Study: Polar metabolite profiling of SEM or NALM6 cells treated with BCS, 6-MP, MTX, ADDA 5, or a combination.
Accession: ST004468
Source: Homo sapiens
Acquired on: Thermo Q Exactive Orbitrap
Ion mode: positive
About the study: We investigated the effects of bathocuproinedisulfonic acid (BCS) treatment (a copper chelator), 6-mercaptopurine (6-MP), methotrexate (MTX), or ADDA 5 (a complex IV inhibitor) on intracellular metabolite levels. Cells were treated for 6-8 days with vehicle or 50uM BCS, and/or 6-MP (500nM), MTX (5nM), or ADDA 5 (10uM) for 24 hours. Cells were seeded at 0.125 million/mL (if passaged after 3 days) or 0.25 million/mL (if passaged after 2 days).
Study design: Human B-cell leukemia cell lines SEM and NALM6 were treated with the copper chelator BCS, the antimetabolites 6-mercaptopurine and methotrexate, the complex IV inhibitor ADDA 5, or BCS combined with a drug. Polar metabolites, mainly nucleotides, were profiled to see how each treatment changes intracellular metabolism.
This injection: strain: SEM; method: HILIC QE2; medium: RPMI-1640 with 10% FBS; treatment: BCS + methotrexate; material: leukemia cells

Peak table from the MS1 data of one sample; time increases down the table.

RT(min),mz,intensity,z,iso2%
7.29,423.049,4.5e5,-,-
7.29,238.082,4.3e5,-,-
7.29,137.035,4.2e5,-,-
7.29,194.048,4.2e5,-,-
7.29,301.102,4.2e5,-,-
7.29,391.097,4.1e5,-,-
7.29,233.065,4.0e5,-,-
7.29,269.113,3.8e5,-,-
7.29,425.140,3.6e5,-,-
7.29,515.060,3.2e5,-,-
7.29,371.108,3.1e5,-,-
7.29,272.124,3.1e5,-,-
7.29,151.050,3.1e5,-,-
7.29,217.118,3.1e5,-,-
7.29,157.097,3.0e5,-,-
7.29,470.140,3.0e5,-,-
7.29,284.087,3.0e5,-,-
7.29,402.113,3.0e5,-,-
7.29,403.080,2.9e5,-,-
7.29,239.149,2.3e5,-,-
7.29,283.092,2.2e5,-,-
7.29,540.092,2.0e5,-,-
7.29,554.106,1.9e5,-,-
7.32,117.068,8.0e5,-,-
7.32,272.076,8.0e5,-,-
7.32,241.154,6.5e5,-,-
7.32,302.098,5.7e5,-,-
7.32,427.097,4.7e5,-,-
7.32,640.034,2.8e5,-,-
7.32,215.055,2.2e5,-,-
7.32,481.138,2.1e5,-,-
7.32,421.145,2.0e5,-,-
7.32,522.081,2.0e5,-,-
7.32,136.039,1.9e5,-,-
7.32,393.038,1.9e5,-,-
7.32,590.100,1.6e5,-,-
7.32,372.092,1.6e5,-,-
7.34,319.065,7.4e5,-,-
7.34,372.140,6.9e5,-,-
7.34,228.050,6.0e5,-,-
7.34,116.065,5.4e5,-,-
7.34,176.092,4.7e5,-,-
7.34,155.010,3.1e5,-,-
7.34,311.087,2.4e5,-,-
7.34,166.050,2.3e5,-,-
7.34,242.077,2.2e5,-,-
7.34,434.128,2.0e5,-,-
7.34,178.050,1.6e5,-,-
7.36,211.071,1.4e6,-,-
7.36,246.061,1.1e6,-,-
7.36,383.054,3.1e5,-,-
7.36,146.980,2.2e5,-,-
7.36,399.250,2.2e5,-,-
7.36,312.092,1.9e5,-,-
7.36,133.079,1.7e5,-,-
7.39,305.069,3.8e5,-,-
7.39,277.091,3.0e5,-,-
7.39,345.129,2.9e5,-,-
7.39,438.124,2.5e5,-,-
7.39,195.123,2.3e5,-,-
7.39,193.061,2.3e5,-,-
7.39,310.111,1.7e5,-,-
7.41,290.087,9.3e5,-,-
7.41,379.107,8.3e5,-,-
7.41,384.153,8.3e5,-,-
7.41,248.096,5.9e5,-,-
7.41,291.082,5.0e5,-,-
7.41,194.102,3.4e5,-,-
7.41,143.034,2.2e5,-,-
7.41,289.114,2.2e5,-,-
7.44,149.045,3.3e5,-,-
7.46,228.062,1.1e6,-,-
7.46,113.035,5.1e5,-,-
7.46,113.023,4.5e5,-,-
7.46,317.048,3.8e5,-,-
7.46,279.059,3.8e5,-,-
7.46,289.072,2.9e5,-,-
7.46,181.050,2.5e5,-,-
7.46,88.022,2.0e5,-,-
7.46,189.123,1.9e5,-,-
7.46,348.092,1.8e5,-,-
7.46,260.088,1.5e5,-,-
7.46,227.183,1.2e5,-,-
7.49,428.093,7.7e5,-,-
7.49,183.029,5.6e5,-,-
7.49,141.018,4.1e5,-,-
7.49,381.045,3.7e5,-,-
7.49,124.086,2.5e5,-,-
7.49,188.092,2.1e5,-,-
7.49,183.040,2.1e5,-,-
7.49,262.111,1.8e5,-,-
7.49,260.124,1.6e5,-,-
7.49,319.020,1.5e5,-,-
7.49,384.085,1.5e5,-,-
7.51,188.101,1.3e6,-,-
7.51,174.076,1.2e6,-,-
7.51,169.061,8.7e5,-,-
7.51,142.096,5.5e5,-,-
7.51,118.065,4.1e5,-,-
7.51,786.162,3.8e5,-,-
7.51,173.045,3.5e5,-,-
7.51,150.103,3.1e5,-,-
7.51,286.140,3.1e5,-,-
7.51,318.118,3.0e5,-,-
7.51,292.113,2.8e5,-,-
7.51,170.081,2.3e5,-,-
7.51,87.044,2.2e5,-,-
7.51,185.112,2.2e5,-,-
7.51,179.034,1.9e5,-,-
7.51,270.102,1.8e5,-,-
7.51,91.054,1.7e5,-,-
7.51,167.105,1.6e5,-,-
7.51,365.118,1.5e5,-,-
7.51,139.039,1.4e5,-,-
7.51,96.044,1.2e5,-,-
7.53,119.049,1.1e6,-,-
7.53,173.082,4.0e5,-,-
7.53,185.045,3.5e5,-,-
7.53,263.061,3.5e5,-,-
7.53,409.117,2.9e5,-,-
7.53,229.155,2.5e5,-,-
7.53,245.052,1.9e5,-,-
7.53,308.133,1.7e5,-,-
7.53,160.097,1.7e5,-,-
7.53,338.341,1.5e5,-,-
7.56,444.149,1.3e6,1,-
7.56,197.045,1.3e6,1,-
7.56,257.090,1.0e6,-,-
7.56,147.044,9.1e5,-,-
7.56,123.079,8.1e5,-,-
7.56,209.044,7.1e5,-,-
7.56,155.034,4.4e5,-,-
7.56,129.064,4.3e5,-,-
7.56,148.087,4.2e5,-,-
7.56,124.087,2.9e5,-,-
7.56,348.103,2.8e5,-,-
7.56,129.092,2.7e5,-,-
7.56,296.085,2.0e5,-,-
7.56,97.028,1.7e5,-,-
7.58,144.096,4.3e5,-,-
7.58,293.106,3.1e5,-,-
7.58,390.120,2.7e5,-,-
7.58,256.111,2.6e5,-,-
7.58,163.039,1.3e5,-,-
7.61,203.074,2.2e5,-,-
7.61,220.101,1.8e5,-,-
7.61,123.100,1.4e5,-,-
7.63,150.076,9.5e5,-,-
7.63,176.082,2.6e5,-,-
7.63,320.108,2.1e5,-,-
7.63,263.095,1.9e5,-,-
7.63,420.318,1.5e5,-,-
7.66,132.066,9.0e5,-,-
7.66,202.119,8.5e5,-,-
7.66,198.076,2.3e5,-,-
7.66,127.039,2.0e5,-,-
7.66,176.055,1.5e5,-,-
7.68,225.072,6.2e5,-,-
7.68,333.129,5.6e5,-,-
7.68,302.087,4.6e5,-,-
7.68,304.102,2.7e5,-,-
7.68,308.087,2.5e5,-,-
7.68,366.139,1.9e5,-,-
7.68,381.092,1.5e5,-,-
7.68,130.086,1.4e5,-,-
7.68,180.087,1.4e5,-,-
7.68,295.085,1.4e5,-,-
7.68,203.055,1.4e5,-,-
7.71,261.060,3.8e5,-,-
7.71,291.118,3.3e5,-,-
7.71,332.097,2.0e5,-,-
7.71,393.038,1.7e5,-,-
7.73,126.055,5.7e5,-,-
7.73,171.040,5.5e5,-,-
7.73,390.103,5.1e5,-,-
7.73,286.055,4.8e5,-,-
7.73,580.069,4.4e5,1,-
7.73,148.097,3.1e5,-,-
7.73,285.094,2.1e5,-,-
7.73,396.085,1.9e5,-,-
7.73,786.599,1.7e5,-,-
7.73,178.159,1.4e5,-,-
7.73,298.103,1.3e5,-,-
7.75,244.191,3.7e5,-,-
7.75,234.077,1.7e5,-,-
7.75,283.092,1.4e5,-,-
7.75,224.103,1.4e5,-,-
7.78,251.095,9.8e5,-,-
7.78,289.055,8.4e5,-,-
7.78,233.113,3.3e5,-,-
7.78,322.113,2.1e5,-,-
7.80,162.040,6.6e5,-,-
7.80,327.103,5.8e5,-,-
7.80,495.135,2.3e5,-,-
7.80,160.133,2.3e5,-,-
7.80,135.077,1.8e5,-,-
7.80,551.108,1.8e5,-,-
7.80,327.082,1.7e5,-,-
7.80,424.108,1.7e5,-,-
7.80,343.075,1.7e5,-,-
